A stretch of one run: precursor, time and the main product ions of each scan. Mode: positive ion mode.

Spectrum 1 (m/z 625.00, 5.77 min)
191.0735:2 194.0962:2 198.0671:2 208.1117:6 213.0915:4 223.1125:3 226.1227:8 241.1239:3 278.1848:3 279.1789:2 295.1569:4 296.2007:10 297.2027:2 310.1802:100 311.1841:17 312.1906:3 330.2062:22 331.2095:5 340.2270:23 341.2307:5 351.1566:4 409.2484:2

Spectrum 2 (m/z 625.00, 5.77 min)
208.1116:6 213.0916:2 223.1130:3 226.1228:8 241.1237:3 278.1855:3 279.1799:2 280.2050:3 295.1572:4 296.2007:10 297.2025:2 310.1803:100 311.1851:18 312.1866:2 330.2063:22 331.2094:5 340.2271:10 341.2317:2 351.1571:2 409.2484:4

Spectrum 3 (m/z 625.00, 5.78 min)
198.1035:2 208.1118:7 223.1127:4 226.1231:10 227.1236:2 229.0477:2 240.1383:2 241.1239:4 278.1882:2 279.1775:3 280.2057:4 295.1575:3 296.2008:12 297.2020:3 310.1806:100 311.1830:16 312.1907:2 330.2065:23 331.2097:5 337.1773:2 340.2274:6 409.2482:5

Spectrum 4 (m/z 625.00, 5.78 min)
149.0237:6 198.1037:7 207.0661:6 208.1118:15 223.1124:11 226.1229:21 229.0482:7 240.1754:5 241.1237:11 278.1885:5 279.1772:8 280.2050:8 296.2008:25 297.2022:6 310.1802:100 311.1833:21 330.2061:41 331.2096:8 337.1772:7 340.2269:6 409.2485:10 435.1261:5

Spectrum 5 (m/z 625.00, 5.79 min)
114.0916:10 149.0235:13 198.1040:12 207.0665:13 208.1118:23 211.1124:10 223.1127:20 226.1228:30 229.0480:16 241.1232:19 279.1769:14 280.2049:12 296.2006:38 310.1803:100 311.1826:21 315.1815:10 330.2061:47 331.2093:10 337.1771:14 395.2324:14 409.2492:13 435.1265:12

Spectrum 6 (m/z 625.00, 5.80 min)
114.0916:25 149.0235:28 197.0965:21 198.1035:21 207.0666:28 208.1116:32 223.1127:33 226.1232:38 229.0477:31 240.1745:23 241.1229:31 244.2052:21 279.1757:20 296.2008:50 310.1803:100 311.1830:22 312.1946:22 315.1762:23 330.2062:52 395.2326:38 435.1273:23 519.2767:26

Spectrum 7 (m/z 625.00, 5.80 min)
114.0915:39 149.0232:37 197.0966:65 207.0668:31 208.1124:25 211.1122:28 223.1134:28 225.0912:33 226.1226:26 229.0477:28 240.1749:36 244.2058:35 296.2010:39 310.1802:75 312.1952:50 315.1715:44 330.2068:27 337.1426:100 351.1570:28 395.2330:46 513.1368:44 519.2775:52

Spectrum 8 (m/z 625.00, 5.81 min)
114.0914:21 149.0234:20 152.0625:15 153.0693:15 197.0962:74 211.1109:15 221.1299:17 222.1286:22 225.0914:40 240.1749:22 244.2059:22 279.0957:16 303.2062:21 310.1804:29 312.1954:34 315.1649:31 337.1418:100 338.1450:19 339.1933:21 351.1570:39 513.1374:39 519.2770:20

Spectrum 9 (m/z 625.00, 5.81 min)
133.0864:15 152.0622:14 153.0691:14 197.0962:79 198.1001:14 214.0988:14 221.1297:16 222.1281:19 225.0914:42 227.0707:16 240.1751:16 303.2065:19 310.1795:16 312.1954:21 315.1624:26 337.1414:100 338.1453:20 339.1931:22 351.1565:46 453.2382:14 513.1364:38 604.3351:14

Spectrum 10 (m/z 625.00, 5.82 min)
133.0864:15 152.0622:14 153.0692:13 197.0961:78 198.0998:13 221.1302:14 222.1282:20 225.0912:41 227.0710:15 299.1994:13 303.2067:16 312.1951:14 315.1615:25 337.1412:100 338.1448:19 339.1931:19 351.1565:46 453.2386:19 461.2360:14 467.2547:19 513.1362:45 604.3347:14

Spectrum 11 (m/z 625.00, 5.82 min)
133.0866:15 149.0237:14 152.0621:14 197.0965:76 214.0990:17 221.1308:14 222.1283:19 225.0915:41 227.0708:15 244.2059:14 299.2005:27 303.2071:14 315.1606:25 337.1413:100 338.1454:20 339.1935:18 351.1568:43 365.1215:15 453.2382:20 461.2351:22 467.2552:26 513.1366:59

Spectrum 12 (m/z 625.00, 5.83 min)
133.0867:17 149.0235:18 197.0961:68 213.0915:17 214.0986:36 215.1056:22 222.1283:17 225.0911:36 244.2063:25 269.1173:19 299.2005:43 309.1095:23 315.1608:23 337.1409:100 338.1456:20 351.1564:35 365.1209:23 453.2384:19 461.2358:31 467.2543:30 513.1363:77 514.1401:17

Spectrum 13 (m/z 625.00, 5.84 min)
149.0236:28 197.0964:54 199.0753:28 200.0825:28 213.0913:50 214.0989:100 215.1059:65 225.0912:28 229.0478:26 240.1752:26 244.2061:41 246.2430:27 269.1176:61 299.2004:55 309.1100:78 314.2109:32 337.1412:91 351.1566:25 365.1211:29 461.2360:38 467.2551:26 513.1368:90

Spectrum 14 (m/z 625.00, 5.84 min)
128.0619:15 149.0235:16 197.0958:17 199.0753:29 200.0826:30 213.0912:50 214.0987:100 215.1055:66 227.1060:20 229.0481:22 240.1751:17 244.2057:24 246.2431:28 269.1175:67 285.1848:38 299.2001:20 309.1099:89 313.1815:16 314.2102:24 337.1410:29 435.1265:15 513.1365:32

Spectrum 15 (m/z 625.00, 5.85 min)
128.0621:11 185.0962:10 199.0755:22 200.0828:24 213.0912:38 214.0987:78 215.1058:53 227.1065:14 229.0483:14 240.1752:11 244.2061:12 246.2431:19 269.1172:53 283.1696:11 285.1851:100 286.1885:20 309.1098:74 310.1135:13 313.1804:26 314.2070:18 353.1719:13 425.2435:10

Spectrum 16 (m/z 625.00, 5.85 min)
128.0621:4 197.0960:5 199.0755:8 200.0827:9 211.1120:5 213.0914:14 214.0986:29 215.1059:19 227.1065:6 229.0477:5 246.2431:6 269.1175:20 283.1693:5 285.1852:100 285.3560:4 286.1887:22 309.1099:30 310.1135:5 313.1803:24 314.1942:7 353.1725:15 412.2847:8

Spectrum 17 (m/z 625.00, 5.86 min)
152.0618:3 197.0960:7 199.0750:5 199.1108:4 200.0825:5 211.1119:6 213.0912:9 214.0988:17 215.1057:12 227.1066:4 229.0479:3 269.1173:12 285.1851:100 286.1885:20 309.1098:20 313.1801:38 314.1900:11 353.1722:31 354.1760:6 407.2328:6 412.2841:13 413.2873:3

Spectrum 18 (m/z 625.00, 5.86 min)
197.0962:4 199.1116:3 211.1119:3 213.0913:2 214.0987:5 215.1057:3 269.1174:3 285.1852:100 286.1890:18 309.1099:6 313.1804:24 314.1870:6 353.1723:26 354.1759:5 407.2329:4 412.2845:8 413.2875:2

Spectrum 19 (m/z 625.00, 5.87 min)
197.0964:3 199.1117:2 211.1117:3 285.1852:100 286.1889:18 313.1807:19 314.1859:5 353.1725:21 354.1760:5 407.2325:3 412.2845:6

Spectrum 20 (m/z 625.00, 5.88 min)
197.0964:2 211.1113:2 285.1853:100 286.1889:19 313.1809:15 314.1858:4 353.1727:17 354.1763:4 407.2335:2 412.2847:4

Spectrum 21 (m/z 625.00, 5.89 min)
211.1084:2 280.1702:2 285.1851:100 286.1893:18 312.1962:4 313.1814:10 314.1880:2 353.1729:9

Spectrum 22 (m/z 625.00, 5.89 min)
114.0918:5 133.0867:5 149.0235:8 207.0658:5 211.1067:12 240.1751:9 243.0909:5 252.1738:5 280.1699:16 285.1854:100 286.1887:20 312.1960:27 313.1826:29 314.1893:6 315.1605:13 326.1751:14 337.2263:7 353.1725:19 395.2329:23 396.2371:6 412.2850:5 416.3162:12

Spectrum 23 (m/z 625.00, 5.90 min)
114.0921:14 133.0865:13 149.0236:20 207.0660:15 211.1069:30 240.1750:24 244.2064:13 252.1745:12 280.1704:40 285.1852:100 286.1884:20 307.1931:26 312.1960:80 313.1868:43 315.1596:35 322.2166:23 326.1750:35 337.2265:14 353.1729:18 395.2328:98 396.2366:25 416.3161:46

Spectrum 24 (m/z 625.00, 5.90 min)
114.0916:14 149.0235:22 207.0659:17 211.1081:23 239.1313:14 240.1752:20 277.1470:12 280.1702:25 285.1855:33 307.1934:55 308.1967:12 312.1962:67 313.1898:25 315.1606:25 322.2172:48 323.2207:11 326.1752:22 395.2331:100 396.2370:25 403.0996:12 416.3162:41 511.3167:22

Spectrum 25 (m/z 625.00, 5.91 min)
114.0920:16 149.0237:34 207.0657:24 211.0759:20 211.1109:18 229.0476:15 239.1306:26 240.1754:19 307.1933:100 308.1957:22 312.1962:60 313.1912:18 315.1602:15 322.2173:82 323.2204:19 395.2332:84 396.2367:21 403.1010:22 416.3163:30 511.3168:48 512.3198:15 563.3033:17

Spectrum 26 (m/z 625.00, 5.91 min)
114.0918:15 149.0236:40 207.0658:25 211.0760:47 211.1118:18 229.0481:20 239.1308:24 240.1750:15 244.2060:13 307.1933:100 308.1967:21 312.1959:42 313.1923:13 322.2169:84 323.2199:21 339.1579:13 395.2332:41 403.1001:28 416.3160:14 511.3167:59 512.3199:18 563.3044:17

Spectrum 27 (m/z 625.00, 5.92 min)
114.0917:18 149.0236:63 207.0659:39 211.0760:100 211.1122:27 212.0799:20 227.1071:47 229.0478:29 239.1311:26 240.1750:18 244.2062:16 296.2007:24 307.1932:100 308.1963:21 312.1960:40 322.2167:82 323.2212:20 339.1576:29 395.2326:23 403.1002:44 511.3167:66 512.3204:20

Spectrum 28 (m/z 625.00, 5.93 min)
149.0234:63 207.0659:34 211.0757:100 211.1123:24 212.0801:22 227.1066:97 228.1103:16 229.0477:28 240.1745:16 241.0854:15 241.1225:16 244.2059:16 296.2006:32 297.1881:24 307.1929:55 312.1955:31 322.2169:47 339.1569:36 357.1670:19 403.1001:43 511.3164:39 557.1626:26

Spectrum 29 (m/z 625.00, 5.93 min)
149.0236:37 207.0660:18 211.0759:53 211.1122:16 212.0811:16 227.1070:100 228.1106:17 229.0480:15 241.0860:20 241.1228:15 296.2008:23 297.1873:26 307.1930:16 312.1956:17 322.2169:15 338.2118:19 339.1570:21 357.1677:16 396.2179:18 403.1001:22 511.3169:12 557.1633:32

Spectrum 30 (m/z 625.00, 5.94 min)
149.0237:28 207.0661:13 211.0758:28 211.1122:16 212.0820:12 223.0760:13 227.1071:100 228.1107:16 241.0868:32 241.1231:14 294.1855:14 296.2011:19 297.1872:24 312.1961:14 336.1964:11 338.2119:40 339.1566:14 357.1677:13 396.2172:24 403.1005:14 557.1631:47 558.1661:12

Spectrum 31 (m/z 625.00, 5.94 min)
149.0235:28 152.0621:14 207.0661:13 211.0749:16 211.1118:22 223.0758:20 227.1067:100 228.1102:16 240.1750:13 241.0863:55 241.1230:15 294.1852:24 296.2000:17 297.1859:24 312.1953:17 330.2058:18 338.2113:82 339.2139:19 396.2170:33 403.1003:12 557.1623:87 558.1656:23

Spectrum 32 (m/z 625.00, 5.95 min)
114.0915:10 149.0236:23 152.0621:11 195.0813:10 207.0662:11 211.1118:23 223.0754:18 227.1067:54 240.1746:11 241.0862:47 294.1850:21 297.1859:14 312.1955:15 313.1843:10 330.2061:60 331.2087:13 338.2113:85 339.2147:20 396.2166:22 515.2247:12 557.1622:100 558.1658:27

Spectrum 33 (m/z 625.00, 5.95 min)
149.0235:18 207.0662:9 211.1117:19 223.0758:10 227.1069:21 240.1755:8 241.0866:28 254.1905:8 294.1854:13 312.1956:14 313.1842:9 330.2065:100 331.2097:22 338.2117:56 339.2148:13 395.2690:9 396.2172:10 403.1000:7 505.2621:7 515.2253:10 557.1629:73 558.1663:20

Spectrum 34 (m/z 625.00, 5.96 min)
114.0917:5 149.0236:13 207.0658:7 211.1120:13 227.1068:7 240.1751:5 241.0865:12 244.2061:5 254.1908:8 294.1854:6 312.1959:10 313.1852:7 330.2065:100 331.2094:22 338.2115:26 339.2150:6 395.2695:7 403.0998:7 505.2621:5 515.2248:5 557.1627:39 558.1658:10

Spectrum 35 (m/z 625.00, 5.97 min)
114.0916:5 149.0239:14 207.0660:8 211.1123:13 229.0478:6 240.1750:5 241.0867:5 244.2065:6 252.1758:5 254.1907:9 256.2062:5 312.1961:9 313.1862:6 330.2066:100 331.2097:22 338.2117:14 389.2511:4 395.2698:6 403.1004:9 513.1369:8 557.1632:21 558.1670:5

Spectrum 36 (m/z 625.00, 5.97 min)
114.0913:6 149.0233:18 207.0659:11 211.1121:17 229.0478:8 240.1749:6 244.2064:7 252.1754:7 254.1905:11 256.2057:6 312.1957:11 313.1845:7 322.2169:6 330.2063:100 331.2096:21 338.2110:9 389.2512:6 395.2688:7 403.1001:12 513.1370:16 557.1628:12 571.1416:6

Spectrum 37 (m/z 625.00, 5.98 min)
100.1123:9 114.0915:12 149.0237:30 207.0660:18 211.1125:28 229.0481:12 240.1750:10 244.2069:12 252.1771:13 254.1911:15 256.2066:11 312.1963:14 322.2177:9 330.2072:100 331.2104:23 366.2239:14 389.2519:10 395.2704:14 403.1009:19 513.1385:29 520.3196:10 571.1452:9

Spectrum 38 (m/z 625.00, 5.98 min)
114.0915:21 149.0237:43 152.1070:23 207.0659:27 211.1120:58 229.0479:19 240.1757:20 244.2061:24 252.1768:30 254.1903:22 256.2060:22 312.1960:26 313.1837:14 330.2065:100 331.2098:26 366.2237:43 367.1526:15 389.2508:29 395.2692:37 403.1003:28 513.1367:51 520.3183:21

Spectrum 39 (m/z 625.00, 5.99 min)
114.0916:35 149.0237:43 152.1073:50 207.0664:33 211.1122:100 212.2014:37 240.1747:29 244.2064:36 252.1770:49 254.1908:31 256.2063:33 312.1961:39 328.1906:28 330.2063:64 366.2239:83 366.2789:28 368.2221:34 389.2513:69 395.2691:73 403.1007:26 513.1370:48 520.3188:25

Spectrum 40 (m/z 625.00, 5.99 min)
114.0917:33 149.0233:27 152.1072:41 211.1121:100 212.2007:33 240.1758:24 244.2059:34 252.1769:53 254.1904:27 256.2063:32 283.1693:27 296.2008:27 312.1965:40 313.1849:24 328.1908:67 344.2219:25 366.2227:71 366.2784:27 368.2225:33 378.2794:44 389.2508:91 395.2690:64

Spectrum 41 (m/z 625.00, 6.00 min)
114.0917:33 152.1071:23 211.1122:99 212.2013:26 244.2058:31 252.1757:54 254.1903:27 256.2060:29 283.1698:26 296.2010:42 310.1810:22 312.1958:41 328.1909:94 329.1939:22 344.2219:24 366.2222:45 368.2228:22 378.2792:78 389.2510:100 395.2681:44 439.2593:47 456.1031:24

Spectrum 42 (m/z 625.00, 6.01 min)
114.0915:26 133.0869:20 211.1121:87 244.2064:27 252.1750:45 254.1902:28 256.2057:26 296.2009:54 310.1803:52 312.1955:41 313.1847:23 328.1906:83 329.1932:18 366.2203:20 378.2788:100 379.2824:26 389.2509:97 395.2675:25 439.2591:85 440.2630:24 456.1023:29 607.3290:21

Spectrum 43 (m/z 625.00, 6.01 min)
114.0917:16 133.0866:16 211.1124:56 244.2061:16 252.1750:24 254.1906:16 256.2060:15 278.1549:19 296.2011:37 310.1808:100 311.1838:23 312.1951:26 313.1840:16 328.1909:37 353.1727:13 378.2792:73 379.2832:21 389.2513:62 439.2596:71 440.2629:20 456.1039:15 607.3301:18

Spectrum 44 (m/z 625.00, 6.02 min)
114.0916:6 211.1122:23 244.2062:6 252.1749:8 256.2067:6 278.1542:19 279.1596:7 294.1857:12 296.2009:13 310.1806:100 311.1838:22 312.1943:10 313.1841:7 328.1911:8 353.1724:6 378.2792:26 379.2828:7 389.2511:29 390.2540:5 439.2596:28 440.2628:8 607.3303:7

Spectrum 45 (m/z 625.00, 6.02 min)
194.0968:4 211.1120:13 227.1071:3 244.2064:4 252.1746:3 278.1542:18 279.1596:7 294.1856:11 295.1840:3 296.2003:5 297.1974:3 310.1806:100 310.3589:4 311.1837:23 312.1921:6 313.1824:4 353.1721:4 378.2794:9 389.2513:18 390.2549:3 396.2176:3 439.2594:11

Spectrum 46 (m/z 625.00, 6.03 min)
179.0732:3 194.0973:4 197.0961:3 211.1115:13 227.1074:4 244.2065:3 278.1541:22 279.1599:8 294.1857:14 295.1837:4 310.1810:100 311.1841:17 312.1913:4 313.1825:4 332.1631:5 353.1724:3 378.2795:4 389.2513:19 390.2545:3 396.2176:6 439.2599:6 525.3313:3

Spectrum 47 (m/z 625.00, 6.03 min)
194.0969:3 197.0963:5 211.1115:10 225.0917:3 227.1068:3 278.1542:17 279.1590:6 294.1857:10 295.1811:3 310.1799:100 311.1850:20 312.1921:4 313.1815:3 332.1628:6 338.2115:7 339.1571:3 351.1569:4 389.2513:14 390.2544:2 396.2173:6 525.3310:3 601.1936:3

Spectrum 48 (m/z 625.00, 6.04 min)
152.0623:3 197.0963:7 211.1112:10 225.0917:5 227.1069:3 278.1542:12 279.1591:4 281.1541:3 294.1853:6 295.1755:4 310.1803:100 311.1833:17 313.1816:3 322.2169:3 332.1628:6 338.2114:18 339.1569:4 339.2144:4 351.1568:6 389.2509:13 396.2170:5 601.1908:7

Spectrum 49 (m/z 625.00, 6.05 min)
152.0620:5 197.0963:14 211.1117:18 225.0917:9 278.1543:13 281.1539:5 294.1855:6 295.1729:7 310.1808:100 311.1836:22 313.1812:5 322.2168:6 332.1630:8 338.2117:55 339.1569:7 339.2148:13 351.1572:12 369.1673:6 389.2511:23 396.2169:5 601.1899:23 602.1931:7

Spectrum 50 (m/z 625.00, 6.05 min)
149.0237:8 152.0618:7 197.0963:20 211.1117:27 225.0915:13 278.1543:9 281.1537:7 295.1707:10 310.1805:88 311.1830:19 313.1810:8 322.2169:9 332.1635:7 338.2116:100 339.1567:9 339.2147:23 351.1566:15 369.1672:12 389.2508:35 390.2543:7 601.1890:51 602.1927:15

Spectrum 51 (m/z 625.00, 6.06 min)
149.0237:12 152.0622:7 197.0963:16 211.1120:32 225.0916:11 295.1703:11 310.1806:45 311.1816:10 313.1811:8 322.2172:7 338.2118:100 339.1573:7 339.2149:23 340.2262:12 351.1573:11 353.1725:8 369.1676:15 389.2512:40 390.2546:7 481.2702:7 601.1893:82 602.1934:24

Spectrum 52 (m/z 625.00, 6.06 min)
149.0239:15 197.0964:10 211.1123:35 225.0916:6 254.1913:8 295.1706:9 310.1806:19 313.1810:10 331.1909:7 338.2118:70 339.2151:16 340.2272:41 341.2322:10 353.1728:11 369.1676:14 389.2514:41 390.2548:8 473.1451:6 481.2696:7 601.1896:100 602.1934:29 603.1962:7

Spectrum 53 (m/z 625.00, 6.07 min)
149.0238:11 196.0905:5 197.0964:5 211.1123:29 212.1153:5 222.1285:5 254.1909:8 295.1703:5 310.1808:6 313.1812:7 331.1909:6 338.2117:30 339.2148:7 340.2275:100 341.2314:24 353.1730:10 369.1673:8 389.2515:28 390.2547:5 601.1896:69 602.1934:20 603.1964:5

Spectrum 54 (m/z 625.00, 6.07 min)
133.0876:4 149.0237:7 152.0619:4 153.0694:4 196.0890:4 211.1123:27 212.1157:5 222.1278:4 254.1909:7 256.2066:4 313.1813:6 331.1910:5 337.1777:4 338.2112:12 340.2274:100 341.2330:20 353.1725:9 369.1667:3 389.2514:21 390.2545:4 601.1893:37 602.1928:11

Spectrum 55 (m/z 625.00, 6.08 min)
149.0239:2 196.0904:2 211.1123:14 212.1154:2 222.1283:2 254.1908:3 313.1809:2 338.2102:3 340.2274:100 341.2318:19 353.1725:5 389.2513:9 601.1890:9 602.1929:2

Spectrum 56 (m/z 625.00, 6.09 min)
211.1122:12 222.1281:2 340.2273:100 341.2310:21 353.1723:4 389.2515:7 412.2846:2 601.1894:3

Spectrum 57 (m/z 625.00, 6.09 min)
196.0896:2 211.1122:14 212.1155:2 222.1279:2 337.1785:2 340.2280:100 341.2306:19 353.1729:4 389.2518:6 410.2375:4 412.2847:4

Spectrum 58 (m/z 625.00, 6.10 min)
114.0918:4 149.0240:4 152.0617:4 153.0696:4 196.0892:6 211.1117:39 212.1153:7 222.1280:6 229.1222:4 256.2069:4 310.1804:4 313.1811:5 328.1902:5 337.1778:8 340.2271:100 341.2311:24 353.1725:11 389.2510:11 409.2486:17 410.2375:18 411.2388:4 412.2841:11

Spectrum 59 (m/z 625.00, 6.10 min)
149.0233:10 152.0619:9 153.0694:9 196.0891:13 211.1116:87 212.1148:15 222.1276:11 229.1228:11 256.2060:9 310.1806:11 313.1808:13 322.2169:10 328.1902:18 337.1775:17 340.2270:100 341.2314:25 353.1722:22 389.2509:19 409.2484:72 410.2393:54 411.2393:11 412.2841:25

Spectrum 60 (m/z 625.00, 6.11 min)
149.0237:9 196.0886:11 211.1114:79 212.1150:13 229.1230:10 256.2063:8 310.1801:11 313.1807:14 322.2165:11 328.1904:20 337.1774:16 340.2274:38 341.2324:10 353.1724:21 369.1668:17 389.2505:12 409.2486:100 410.2422:54 411.2424:10 412.2846:18 441.2095:11 481.3060:11

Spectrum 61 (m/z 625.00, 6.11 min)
114.0919:8 189.0907:10 196.0888:9 211.1110:70 212.1145:12 283.1699:9 310.1808:12 313.1805:15 322.2172:11 328.1911:17 337.1784:13 340.2272:18 353.1729:17 369.1670:42 370.1707:9 389.2509:8 409.2484:100 410.2449:44 411.2443:8 412.2844:11 441.2092:10 481.3055:9

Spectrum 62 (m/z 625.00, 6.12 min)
114.0914:10 189.0907:15 211.1107:69 212.1147:11 241.0864:12 256.2056:9 265.1595:13 267.1746:13 283.1699:17 310.1805:13 313.1806:16 322.2173:12 328.1905:13 336.1963:10 337.1808:12 340.2281:14 353.1733:17 369.1671:99 370.1707:20 409.2486:100 410.2470:37 619.4404:11

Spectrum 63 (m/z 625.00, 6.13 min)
114.0917:6 152.0621:6 189.0904:13 211.1106:33 241.0868:15 256.2061:6 265.1594:12 267.1747:12 283.1698:16 310.1799:7 311.1671:7 313.1807:10 336.1961:7 340.2281:6 353.1746:8 369.1671:100 370.1709:20 387.2349:6 409.2487:42 410.2490:13 607.3304:7 619.4393:7

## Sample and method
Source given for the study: cover crops
Setting: hydroponic
Method: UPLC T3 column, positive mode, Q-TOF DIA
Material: root exudate
Dataset: CoverCrop RootExudates LCMS/MS DIA
MassIVE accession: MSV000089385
